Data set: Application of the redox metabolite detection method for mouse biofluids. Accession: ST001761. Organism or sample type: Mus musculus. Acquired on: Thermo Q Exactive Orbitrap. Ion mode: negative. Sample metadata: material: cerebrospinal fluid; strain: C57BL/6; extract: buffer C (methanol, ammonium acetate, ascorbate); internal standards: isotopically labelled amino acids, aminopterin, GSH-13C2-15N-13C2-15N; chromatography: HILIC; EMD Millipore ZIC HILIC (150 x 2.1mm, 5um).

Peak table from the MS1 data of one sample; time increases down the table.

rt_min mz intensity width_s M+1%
9.80 114.020 3.3e4 45 -
9.80 127.040 2.6e4 22 -
9.80 318.966 2.5e4 8 -
9.80 105.936 2.5e4 18 -
9.80 103.999 2.2e4 18 -
9.80 323.062 1.9e4 14 -
9.80 475.082 1.8e4 11 -
9.80 390.049 1.7e4 5 -
9.82 192.973 7.0e4 18 -
9.82 74.994 2.8e4 29 -
9.82 338.073 2.8e4 23 -
9.82 117.056 2.7e4 15 -
9.82 159.023 2.6e4 9 -
9.82 453.100 2.5e4 11 -
9.82 187.061 2.4e4 18 -
9.82 189.004 2.4e4 18 -
9.82 125.097 2.0e4 14 -
9.82 160.062 1.8e4 8 -
9.85 213.002 1.3e5 55 -
9.85 116.960 3.4e4 48 -
9.85 201.113 3.2e4 17 -
9.85 132.030 2.9e4 14 -
9.85 233.191 2.7e4 10 -
9.85 112.999 2.4e4 29 -
9.85 448.993 2.1e4 15 -
9.85 159.103 2.0e4 11 -
9.87 164.981 5.7e4 31 -
9.87 252.994 4.7e4 15 -
9.87 185.118 3.9e4 43 -
9.87 174.089 3.4e4 15 -
9.87 388.972 3.1e4 13 -
9.87 105.056 2.4e4 13 -
9.87 121.041 2.4e4 8 -
9.87 328.951 2.2e4 14 -
9.90 96.977 1.0e5 8 -
9.90 111.045 3.4e4 61 -
9.90 134.047 2.8e4 11 -
9.90 137.967 2.0e4 11 -
9.92 80.965 1.5e5 281 -
9.92 131.083 5.1e4 12 -
9.92 234.984 2.7e4 9 -
9.92 141.056 2.4e4 15 -
9.92 471.026 2.4e4 15 -
9.92 422.056 2.1e4 18 -
9.92 123.009 2.1e4 14 -
9.92 154.947 1.9e4 8 -
9.92 641.022 1.9e4 20 -
9.92 265.164 1.8e4 22 -
9.92 231.012 1.7e4 12 -
9.95 374.042 7.3e4 6 -
9.95 390.982 7.1e4 13 -
9.95 249.150 6.8e4 371 -
9.95 398.058 3.0e4 32 -
9.95 200.020 2.5e4 20 -
9.95 286.979 2.4e4 32 -
9.95 165.997 2.4e4 22 -
9.95 168.999 2.3e4 16 -
9.97 171.006 1.4e5 13 -
9.97 304.989 1.1e5 40 -
9.97 191.010 8.2e4 27 -
9.97 365.011 6.3e4 38 -
9.97 191.031 4.0e4 8 -
9.97 305.212 2.6e4 15 -
9.97 227.129 2.5e4 7 -
9.97 635.013 2.5e4 30 -
9.97 157.014 2.0e4 10 -
9.97 262.153 2.0e4 8 -
9.97 211.134 2.0e4 20 -
9.97 394.052 1.8e4 12 -
10.00 427.011 6.0e4 40 -
10.00 851.063 4.1e4 10 43
10.00 187.098 4.0e4 55 -
10.00 372.971 3.5e4 16 -
10.00 277.144 2.6e4 10 -
10.00 159.103 2.1e4 12 -
10.00 412.051 2.0e4 5 -
10.00 249.171 2.0e4 7 -
10.04 363.037 7.0e4 12 -
10.04 337.042 6.6e4 31 -
10.04 382.955 4.4e4 12 -
10.04 293.013 3.1e4 9 -
10.04 117.056 3.1e4 17 -
10.04 361.027 2.8e4 6 -
10.04 421.003 2.8e4 20 -
10.04 221.182 2.8e4 12 -
10.04 153.984 2.6e4 9 -
10.04 355.052 2.6e4 23 -
10.04 344.995 2.5e4 8 -
10.04 153.092 2.5e4 10 -
10.04 167.038 2.3e4 12 -
10.04 620.043 2.3e4 29 56
10.04 320.954 1.9e4 6 -
10.04 407.006 1.8e4 29 -
10.04 297.002 1.7e4 14 -
10.04 359.003 1.7e4 26 -
10.06 413.015 2.5e4 14 -
10.06 418.044 2.4e4 18 -
10.07 299.038 1.4e5 29 13
10.07 393.049 1.3e5 7 -
10.07 129.014 8.8e4 18 -
10.07 239.115 8.4e4 13 -
10.07 386.066 7.8e4 7 -
10.07 444.016 4.3e4 15 45
10.07 426.998 3.5e4 35 -
10.07 126.020 3.4e4 36 -
10.07 231.000 3.3e4 25 -
10.07 131.026 3.2e4 8 -
10.07 869.073 3.1e4 15 -
10.07 199.134 2.9e4 31 -
10.07 392.052 2.9e4 7 -
10.07 425.016 2.6e4 22 -
10.07 394.965 2.5e4 10 -
10.07 252.021 2.4e4 9 -
10.07 199.098 2.4e4 13 -
10.07 673.070 2.4e4 21 -
10.07 344.018 2.2e4 7 -
10.07 405.017 2.2e4 10 -
10.07 341.010 1.9e4 7 -
10.07 408.059 1.9e4 19 -
10.09 619.040 1.0e5 33 -
10.09 365.054 3.5e4 17 -
10.11 411.048 1.4e5 20 -
10.11 294.994 1.4e5 41 15
10.11 103.004 9.3e4 65 -
10.11 313.004 6.8e4 36 -
10.11 146.018 6.7e4 60 -
10.11 147.038 5.4e4 15 -
10.11 245.007 4.5e4 16 -
10.11 147.039 4.3e4 17 -
10.11 439.013 3.8e4 26 -
10.11 191.033 3.8e4 20 -
10.11 210.029 3.4e4 11 -
10.11 656.063 3.4e4 7 -
10.11 147.018 3.2e4 14 -
10.11 299.026 2.5e4 12 -
10.11 121.041 2.5e4 9 -
10.11 631.034 2.5e4 13 -
10.11 395.028 2.5e4 9 -
10.11 593.059 2.4e4 12 -
10.11 457.024 2.3e4 16 -
10.11 105.936 2.1e4 11 -
10.11 523.041 2.1e4 11 -
10.11 397.061 1.8e4 9 -
10.11 302.021 1.7e4 11 -
10.13 461.024 4.7e4 16 -
10.13 360.973 4.1e4 25 -
10.15 208.046 1.5e5 23 -
10.15 358.994 1.1e5 30 -
10.15 191.027 1.1e5 29 -
10.15 637.050 1.1e5 29 -
10.15 274.104 1.1e5 14 14
10.15 129.014 1.0e5 17 -
10.15 217.016 1.0e5 25 -
10.15 129.024 9.1e4 23 -
10.15 142.999 8.5e4 32 -
10.15 317.049 7.2e4 30 -
10.15 379.050 5.5e4 23 -
10.15 617.033 5.1e4 16 38
10.15 233.007 4.9e4 28 -
10.15 361.018 3.3e4 13 -
10.15 179.989 3.2e4 36 -
10.15 209.041 3.2e4 9 -
10.15 111.028 1.9e4 11 -
10.15 619.082 1.9e4 7 -
10.18 147.036 1.5e5 23 -
10.18 147.024 1.3e5 23 -
10.18 147.025 1.2e5 17 -
10.18 599.020 6.9e4 16 35
10.18 505.031 6.8e4 20 -
10.18 100.988 4.4e4 31 -
10.18 377.004 3.6e4 13 -
10.18 539.001 3.5e4 18 -
10.18 366.978 2.9e4 36 -
10.18 635.042 2.9e4 11 -
10.18 412.051 2.4e4 15 -
10.18 187.061 2.0e4 9 -
10.18 583.061 2.0e4 15 -
10.18 504.978 1.9e4 15 -
10.18 653.024 1.9e4 31 -
10.18 112.040 1.9e4 24 -
10.18 236.105 1.8e4 7 -
10.20 520.991 1.2e5 20 28
10.22 96.977 1.2e5 9 -
10.22 301.018 8.9e4 30 20
10.22 263.017 8.5e4 34 -
10.22 129.015 8.2e4 9 -
10.22 362.042 7.4e4 9 -
10.22 343.016 6.9e4 27 -
10.22 86.033 5.7e4 26 -
10.22 164.981 5.4e4 26 -
10.22 283.007 4.3e4 33 -
10.22 172.025 4.1e4 33 -
10.22 638.054 3.4e4 32 -
10.22 151.001 3.4e4 48 -
10.22 359.997 2.6e4 11 -
10.22 163.113 2.5e4 9 -
10.22 146.982 2.3e4 9 -
10.22 340.203 2.2e4 7 -
10.22 147.078 2.1e4 9 -
10.22 615.056 2.0e4 21 -
